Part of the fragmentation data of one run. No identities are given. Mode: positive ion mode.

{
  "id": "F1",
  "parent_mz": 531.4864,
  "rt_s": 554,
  "peakList": [[109.0874,3],[173.0880,3],[223.0930,6],[255.1579,4],[283.2646,4],[285.2730,4],[529.2827,4],[529.4031,4],[531.4890,100]]
}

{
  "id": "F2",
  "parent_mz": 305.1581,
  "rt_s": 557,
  "peakList": [[107.0541,6],[196.0742,5],[305.1570,100]]
}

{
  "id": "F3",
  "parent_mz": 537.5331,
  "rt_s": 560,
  "peakList": [[264.2684,56],[265.2712,15],[281.2951,8],[282.2806,100],[283.2819,17],[284.2889,4],[299.3027,16],[307.1845,4]]
}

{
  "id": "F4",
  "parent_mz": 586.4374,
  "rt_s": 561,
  "peakList": [[177.1263,7],[306.1215,7],[324.2100,5],[362.1877,13],[363.1858,5],[418.2488,46],[419.2544,22],[474.3126,100],[475.3138,25],[476.3137,6],[530.3713,45],[531.3848,13],[532.3941,4],[558.0176,16],[559.0130,4],[586.4307,7]]
}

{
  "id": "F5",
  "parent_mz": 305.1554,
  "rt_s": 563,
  "peakList": [[165.0241,8],[193.0167,14],[219.1704,5],[233.0308,5],[303.1483,9],[303.1761,6],[303.3144,5],[305.1586,100]]
}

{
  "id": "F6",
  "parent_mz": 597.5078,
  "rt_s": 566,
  "peakList": [[124.0897,7],[163.1145,4],[274.0087,4],[310.3072,5],[311.3077,5],[312.3249,7],[423.1507,4],[558.0175,6],[595.3860,8],[595.4982,6],[597.5046,100]]
}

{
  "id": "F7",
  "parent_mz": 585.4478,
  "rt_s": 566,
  "peakList": [[107.0824,4],[123.0379,4],[125.0794,4],[142.0945,4],[170.1065,4],[275.1668,5],[282.2857,7],[283.2719,5],[371.9736,4],[411.9818,7],[476.0077,11],[558.0116,17],[583.4305,14],[583.5054,16],[585.4478,100]]
}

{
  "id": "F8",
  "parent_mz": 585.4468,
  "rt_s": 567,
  "peakList": [[284.3061,4],[308.2985,5],[309.3264,5],[333.1611,9],[501.4337,4],[529.3843,5],[541.5219,4],[558.0227,16],[582.4866,5],[583.4264,12],[583.4880,25],[585.4463,100]]
}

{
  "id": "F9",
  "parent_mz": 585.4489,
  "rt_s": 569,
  "peakList": [[109.0674,2],[124.0843,3],[166.0965,3],[167.0523,3],[194.1670,4],[264.2702,4],[282.2776,5],[333.1708,3],[387.2245,2],[476.0038,3],[485.3497,4],[529.3943,3],[530.3826,3],[537.9938,2],[558.0135,14],[583.4914,5],[585.4498,100]]
}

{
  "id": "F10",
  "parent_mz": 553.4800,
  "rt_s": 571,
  "peakList": [[95.0879,5],[135.9719,4],[163.0374,4],[215.0307,4],[225.1115,4],[237.1092,4],[282.2763,4],[283.0306,4],[293.1617,3],[345.2468,4],[434.4304,4],[550.6345,27],[551.4755,4],[551.6343,23],[553.4789,100]]
}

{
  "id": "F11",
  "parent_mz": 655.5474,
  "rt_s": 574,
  "peakList": [[177.1140,5],[211.0796,4],[213.1229,4],[365.3262,4],[460.2985,5],[655.5423,100]]
}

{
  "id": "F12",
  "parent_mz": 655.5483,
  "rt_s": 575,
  "peakList": [[123.1166,5],[133.0894,5],[161.1341,6],[563.3019,4],[613.5734,6],[653.5486,9],[655.5491,100]]
}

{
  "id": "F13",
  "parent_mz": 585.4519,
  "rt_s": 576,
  "peakList": [[110.1073,5],[239.0640,5],[257.1496,14],[280.2589,6],[282.2749,5],[297.2844,5],[327.2781,5],[558.0140,28],[583.4547,7],[585.4472,100]]
}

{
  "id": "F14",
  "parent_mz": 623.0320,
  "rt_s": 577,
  "peakList": [[287.9476,4],[289.9432,8],[290.9250,4],[291.9367,4],[329.9558,4],[331.9533,10],[351.9584,8],[353.9568,4],[393.9714,19],[413.9772,11],[415.9726,13],[455.9861,16],[457.9802,5],[475.9927,21],[477.9899,42],[540.0062,95],[541.0101,11],[558.0161,33],[623.0317,100]]
}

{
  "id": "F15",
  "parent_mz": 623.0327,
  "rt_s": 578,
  "peakList": [[269.9364,4],[289.9399,5],[290.9256,4],[291.9376,4],[329.9587,4],[331.9533,10],[351.9619,6],[353.9542,4],[373.9643,4],[393.9700,17],[413.9766,13],[415.9734,12],[455.9864,18],[457.9867,5],[475.9936,19],[477.9893,37],[540.0070,91],[541.0084,12],[558.0178,30],[623.0316,100]]
}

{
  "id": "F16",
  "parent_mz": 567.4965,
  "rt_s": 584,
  "peakList": [[95.0872,2],[138.0681,2],[149.1279,1],[186.9909,2],[196.1274,3],[241.1899,1],[281.2961,3],[282.2792,26],[283.2815,6],[299.3061,5],[300.3066,2],[310.3080,18],[311.3091,2],[327.3305,1],[328.3435,3],[385.2843,2],[564.6209,2],[565.4786,2],[565.6066,3],[567.4944,100]]
}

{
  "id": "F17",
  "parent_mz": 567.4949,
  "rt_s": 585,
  "peakList": [[124.1177,2],[172.0375,2],[199.1556,2],[225.1167,2],[251.0737,2],[265.2848,2],[281.3037,4],[282.2801,21],[283.2820,5],[284.3011,3],[299.3047,3],[309.3222,2],[310.3111,18],[311.3116,2],[327.3008,2],[327.3387,5],[564.6099,3],[565.4836,2],[567.4943,100]]
}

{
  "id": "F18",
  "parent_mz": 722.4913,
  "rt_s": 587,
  "peakList": [[439.2035,17],[440.2064,5],[495.2647,85],[496.2686,27],[497.2704,5],[551.3286,100],[552.3316,32],[553.3340,6],[607.3914,76],[608.3931,32],[609.3986,7],[663.4531,43],[664.4588,19],[665.4579,5],[685.4341,67]]
}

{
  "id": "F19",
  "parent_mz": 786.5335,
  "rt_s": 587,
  "peakList": [[123.0902,5],[124.0870,100],[125.0835,16],[439.2025,9],[495.2642,46],[496.2679,15],[551.3273,47],[552.3345,16],[607.3906,42],[608.3926,14],[609.3992,6],[663.4564,26],[664.4564,12]]
}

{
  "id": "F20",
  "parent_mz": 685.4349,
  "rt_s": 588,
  "peakList": [[685.4350,100]]
}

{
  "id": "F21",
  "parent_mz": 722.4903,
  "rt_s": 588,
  "peakList": [[439.2028,15],[440.2035,4],[495.2655,84],[496.2681,26],[497.2721,5],[551.3275,100],[552.3313,33],[553.3333,6],[607.3910,80],[608.3930,30],[609.3966,7],[663.4535,38],[664.4580,16],[685.4348,69],[686.4360,4]]
}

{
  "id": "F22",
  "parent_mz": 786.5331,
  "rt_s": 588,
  "peakList": [[123.0925,6],[124.0868,100],[125.0844,21],[439.2041,6],[495.2672,30],[496.2662,10],[551.3278,42],[552.3313,11],[607.3905,33],[608.3918,12],[663.4530,14],[664.4603,9]]
}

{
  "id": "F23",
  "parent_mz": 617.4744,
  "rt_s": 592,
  "peakList": [[239.0961,10],[239.1506,21],[248.9810,8],[269.9377,10],[290.0057,8],[331.9553,14],[350.9520,7],[351.9694,16],[373.9602,7],[393.9801,16],[413.9864,8],[415.9798,20],[455.9801,7],[457.9810,8],[476.0009,11],[477.9839,18],[540.0042,59],[558.0158,18],[559.5173,100],[560.5178,22],[615.4648,8],[615.5734,15]]
}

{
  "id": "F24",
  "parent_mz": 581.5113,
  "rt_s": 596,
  "peakList": [[107.0728,3],[164.1158,3],[202.9509,3],[288.1249,3],[399.3011,3],[579.5003,6],[581.5123,100]]
}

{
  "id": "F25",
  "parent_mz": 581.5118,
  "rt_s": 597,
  "peakList": [[109.1017,2],[147.1165,2],[183.0453,2],[203.0195,2],[282.2750,3],[297.2715,2],[374.1458,2],[400.3045,2],[539.2627,2],[578.6538,2],[579.3342,2],[579.4986,3],[581.5101,100]]
}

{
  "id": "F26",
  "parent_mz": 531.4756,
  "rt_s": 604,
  "peakList": [[107.0498,100],[108.0554,4],[121.0641,5],[147.0797,10],[149.0592,43],[150.0642,7],[163.1100,33],[164.1124,5],[189.0938,5],[190.0987,4],[204.1455,5],[205.1253,13],[219.1722,9],[515.4476,7],[529.3563,6]]
}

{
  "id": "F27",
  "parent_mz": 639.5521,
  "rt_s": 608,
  "peakList": [[155.1098,5],[167.0591,6],[177.1616,4],[283.2641,5],[295.0532,4],[379.0123,4],[447.0215,4],[591.9456,4],[637.5380,22],[639.5529,100]]
}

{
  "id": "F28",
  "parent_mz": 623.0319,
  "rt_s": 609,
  "peakList": [[204.9753,4],[289.9467,5],[291.9394,4],[309.9521,4],[331.9557,10],[333.9469,6],[351.9618,5],[373.9648,5],[393.9698,18],[395.9619,5],[413.9795,9],[415.9717,15],[455.9882,17],[457.9879,5],[475.9938,18],[477.9882,32],[478.9903,4],[540.0074,90],[541.0085,8],[558.0165,31],[559.0236,5],[623.0321,100]]
}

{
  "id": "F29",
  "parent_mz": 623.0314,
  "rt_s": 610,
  "peakList": [[269.9371,5],[289.9459,6],[290.9286,5],[331.9571,11],[333.9464,4],[351.9577,8],[353.9554,5],[373.9645,5],[391.9707,5],[393.9690,19],[411.9829,4],[413.9803,13],[415.9756,14],[455.9842,20],[457.9831,7],[475.9924,18],[477.9885,37],[478.9956,5],[540.0060,87],[541.0103,9],[558.0175,31],[623.0330,100]]
}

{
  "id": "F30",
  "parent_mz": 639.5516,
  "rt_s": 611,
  "peakList": [[117.0920,5],[195.1075,4],[199.0329,7],[239.0855,5],[311.2949,5],[446.2061,4],[555.4655,4],[608.0441,7],[637.4199,4],[637.5334,44],[639.5505,100]]
}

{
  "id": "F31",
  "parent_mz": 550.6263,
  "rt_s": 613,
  "peakList": [[165.0568,7],[229.0589,5],[267.2741,6],[268.2644,9],[282.2792,12],[296.2951,14],[298.3509,8],[303.1577,6],[310.3137,10],[329.1629,5],[337.0847,5],[342.9049,5],[467.2666,6],[547.3213,5],[548.4420,5],[550.6268,100]]
}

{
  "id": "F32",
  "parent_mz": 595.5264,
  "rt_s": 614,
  "peakList": [[310.3124,12],[311.3161,4],[423.2104,3],[514.2401,3],[593.5123,22],[595.5291,100]]
}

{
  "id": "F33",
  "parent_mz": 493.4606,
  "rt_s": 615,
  "peakList": [[491.2811,5],[493.4588,100]]
}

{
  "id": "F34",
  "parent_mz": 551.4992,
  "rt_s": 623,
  "peakList": [[214.2228,4],[225.0508,4],[265.1255,3],[280.2687,3],[282.1427,3],[282.2853,3],[288.0131,3],[293.1747,3],[296.2748,4],[298.3486,3],[549.3716,3],[549.4972,3],[551.5004,100]]
}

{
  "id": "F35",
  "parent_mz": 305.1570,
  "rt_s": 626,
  "peakList": [[304.3001,15],[305.1591,100],[305.3058,6]]
}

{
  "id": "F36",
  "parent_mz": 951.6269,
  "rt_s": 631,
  "peakList": [[317.1473,6],[318.1536,5],[322.2596,4],[373.2171,6],[374.2201,5],[951.6247,100]]
}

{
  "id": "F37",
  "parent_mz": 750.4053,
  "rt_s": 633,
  "peakList": [[709.3785,100],[710.3823,36],[711.3777,50],[712.3832,12]]
}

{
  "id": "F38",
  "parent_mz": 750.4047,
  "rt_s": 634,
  "peakList": [[709.3795,100],[710.3845,47],[711.3786,49],[712.3827,17]]
}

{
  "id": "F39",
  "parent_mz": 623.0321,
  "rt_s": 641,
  "peakList": [[289.9407,8],[291.9393,6],[292.9198,7],[309.9500,11],[331.9509,14],[351.9661,7],[352.9490,7],[353.9573,7],[393.9696,23],[395.9650,8],[413.9797,13],[415.9737,18],[455.9885,21],[475.9894,25],[476.9988,7],[477.9903,45],[478.9904,7],[540.0048,100],[541.0117,12],[558.0143,31],[621.4138,9],[623.0323,99]]
}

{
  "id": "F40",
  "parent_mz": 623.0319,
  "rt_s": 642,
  "peakList": [[125.9928,7],[245.9385,5],[290.0073,5],[291.9442,8],[331.9538,12],[351.9571,13],[353.9625,5],[393.9688,33],[394.9692,6],[413.9749,12],[415.9729,14],[455.9871,21],[456.9896,5],[475.9944,17],[477.9905,26],[494.0037,7],[540.0088,100],[541.0078,14],[558.0153,34],[559.0200,5],[621.4126,10],[623.0332,95]]
}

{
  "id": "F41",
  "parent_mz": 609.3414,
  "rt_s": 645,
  "peakList": [[116.9700,5],[176.0650,5],[211.0320,5],[283.2649,8],[329.0192,5],[339.0409,6],[607.3328,7],[607.5300,24],[609.3372,100]]
}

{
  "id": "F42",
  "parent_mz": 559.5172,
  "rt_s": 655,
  "peakList": [[115.9645,6],[219.0142,5],[238.9643,6],[313.0417,6],[559.5145,100]]
}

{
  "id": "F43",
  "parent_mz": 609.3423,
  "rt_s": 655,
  "peakList": [[144.0159,5],[237.1074,6],[323.0032,6],[325.2771,6],[329.2390,5],[344.9395,6],[348.9464,8],[607.5508,5],[609.3393,100]]
}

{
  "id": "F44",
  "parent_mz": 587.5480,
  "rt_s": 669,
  "peakList": [[138.1378,5],[178.0470,5],[199.0696,5],[225.0092,5],[241.9456,5],[587.5474,100]]
}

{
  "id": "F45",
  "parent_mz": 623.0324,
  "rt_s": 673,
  "peakList": [[287.9508,12],[289.9442,8],[291.9419,12],[329.9528,9],[332.9390,11],[349.9641,7],[351.9604,17],[353.9518,8],[393.9702,26],[395.9707,9],[413.9727,13],[415.9696,12],[455.9938,18],[456.9842,8],[457.9762,7],[475.9944,20],[477.9919,25],[495.9951,8],[540.0057,100],[541.0067,14],[558.0147,24],[623.0268,94]]
}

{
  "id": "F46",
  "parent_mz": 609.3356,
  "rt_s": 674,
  "peakList": [[116.9759,8],[123.1196,6],[127.1470,6],[128.0020,6],[142.0227,7],[145.0017,6],[158.0106,6],[162.0220,6],[190.9684,7],[225.1046,6],[251.1021,7],[301.2120,6],[311.2991,13],[409.1454,6],[609.3411,100]]
}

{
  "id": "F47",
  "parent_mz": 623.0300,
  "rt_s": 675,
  "peakList": [[204.9739,8],[245.9338,7],[291.9376,7],[331.9535,16],[351.9628,5],[353.9506,6],[391.9738,7],[393.9659,16],[395.9689,5],[413.9822,10],[415.9768,12],[433.9838,6],[455.9813,17],[475.9937,16],[477.9875,40],[478.9856,7],[540.0059,76],[541.0129,9],[558.0221,27],[620.4495,9],[621.4174,14],[623.0308,100]]
}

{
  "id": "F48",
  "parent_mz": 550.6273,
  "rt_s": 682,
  "peakList": [[237.1073,8],[298.3471,19],[550.6287,100]]
}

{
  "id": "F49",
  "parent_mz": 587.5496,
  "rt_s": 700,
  "peakList": [[107.9644,6],[199.1408,8],[204.1258,6],[277.1724,6],[410.0362,6],[519.4478,6],[585.4648,7],[587.5521,100]]
}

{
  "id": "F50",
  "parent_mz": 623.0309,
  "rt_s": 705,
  "peakList": [[269.9318,16],[287.9398,11],[289.9465,11],[329.9466,9],[331.9526,16],[351.9552,13],[373.9618,15],[393.9731,18],[395.9633,9],[413.9769,31],[415.9728,26],[416.9602,10],[455.9875,37],[457.9848,8],[475.9911,18],[477.9861,52],[540.0070,99],[541.0060,25],[558.0186,26],[619.4265,9],[621.4066,13],[623.0319,100]]
}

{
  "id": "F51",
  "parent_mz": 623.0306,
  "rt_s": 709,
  "peakList": [[135.0001,7],[269.9352,8],[270.9662,6],[292.9238,6],[311.9530,6],[331.9543,15],[349.9615,11],[391.9697,7],[393.9624,25],[395.9681,7],[413.9827,9],[415.9762,14],[455.9841,26],[457.9856,8],[475.9962,25],[477.9824,33],[494.0108,7],[540.0085,87],[541.0087,23],[558.0155,33],[621.4246,12],[623.0338,100]]
}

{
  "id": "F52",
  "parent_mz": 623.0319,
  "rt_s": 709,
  "peakList": [[268.9279,10],[287.9493,12],[289.9426,20],[290.9254,14],[291.9429,10],[331.9578,21],[351.9622,21],[373.9624,10],[393.9706,27],[413.9723,19],[415.9687,25],[416.9474,14],[455.9834,17],[475.9921,38],[477.9856,52],[520.0007,10],[540.0020,98],[541.0154,17],[558.0125,57],[619.4388,11],[621.4156,38],[623.0320,100]]
}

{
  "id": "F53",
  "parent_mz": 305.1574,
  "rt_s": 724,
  "peakList": [[122.0960,2],[170.0279,2],[212.2339,3],[228.0079,1],[303.1348,4],[305.1570,100]]
}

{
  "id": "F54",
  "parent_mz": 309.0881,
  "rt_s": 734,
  "peakList": [[121.9669,10],[144.9863,8],[146.9800,7],[169.9733,9],[186.9950,29],[188.9921,8],[204.0185,13],[212.0079,8],[227.0385,15],[228.0208,59],[229.0154,29],[230.0161,36],[230.1361,9],[231.0146,22],[245.0420,21],[247.0462,7],[251.0384,9],[254.8702,8],[268.0612,100],[268.3020,14],[269.0616,8],[270.0620,27]]
}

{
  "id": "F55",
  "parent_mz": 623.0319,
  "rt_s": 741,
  "peakList": [[287.9486,5],[289.9431,7],[290.9279,5],[329.9561,4],[331.9546,12],[351.9586,8],[352.9453,4],[353.9536,6],[373.9647,4],[393.9703,24],[413.9767,14],[415.9704,11],[455.9875,19],[457.9797,5],[475.9913,20],[477.9902,38],[478.9875,5],[540.0063,100],[541.0094,11],[558.0167,35],[623.0320,97]]
}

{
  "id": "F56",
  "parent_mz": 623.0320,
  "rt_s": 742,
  "peakList": [[269.9370,4],[289.9422,7],[290.9268,5],[329.9576,5],[331.9528,11],[351.9585,8],[353.9550,5],[373.9648,5],[393.9698,21],[395.9663,4],[413.9763,13],[415.9732,14],[455.9869,19],[457.9833,7],[475.9938,21],[477.9894,39],[478.9867,5],[540.0059,98],[541.0090,11],[558.0171,30],[623.0318,100]]
}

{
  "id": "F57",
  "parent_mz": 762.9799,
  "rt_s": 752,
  "peakList": [[266.9083,8],[282.8792,11],[338.8463,8],[455.9860,8],[502.0124,13],[540.0052,21],[602.0195,62],[603.0280,9],[622.0380,10],[675.9730,16],[677.9625,100],[678.9430,10],[693.9632,16],[695.9760,69],[696.9711,19],[697.9815,8],[705.9948,10],[711.9773,21],[721.9532,73],[739.9668,68],[740.9604,10],[741.9669,8]]
}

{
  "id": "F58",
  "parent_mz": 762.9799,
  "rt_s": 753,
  "peakList": [[248.8981,9],[266.9121,11],[282.8826,8],[373.9609,7],[413.9759,8],[455.9805,10],[517.9994,8],[540.0045,25],[540.0496,7],[602.0218,40],[622.0298,13],[675.9582,10],[677.9631,68],[678.9673,7],[693.9778,9],[695.9754,100],[696.9875,21],[705.9705,13],[711.9650,16],[721.9545,59],[739.9691,60],[740.9671,10]]
}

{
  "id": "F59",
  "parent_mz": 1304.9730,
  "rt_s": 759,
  "peakList": [[266.9108,5],[622.0319,15],[683.9634,9],[685.9489,6],[701.9622,100],[702.9661,12],[703.9572,46],[704.9650,7],[711.9437,8],[724.9841,5],[1304.9722,21]]
}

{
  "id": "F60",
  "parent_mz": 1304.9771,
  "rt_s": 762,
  "peakList": [[266.9139,7],[622.0387,14],[683.9451,14],[685.9581,4],[701.9640,100],[702.9703,15],[703.9536,39],[704.9605,9],[711.9525,6],[713.9659,4],[724.9764,7],[944.3239,4],[1304.9713,19]]
}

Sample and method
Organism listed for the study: Chordata
Mass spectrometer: maXis
Method: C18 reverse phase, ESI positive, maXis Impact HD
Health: no disease reported
Extract: methanol (100%)
Material: feces (bile acid extract)
Animal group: reptile
Data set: TEST Bile Acids
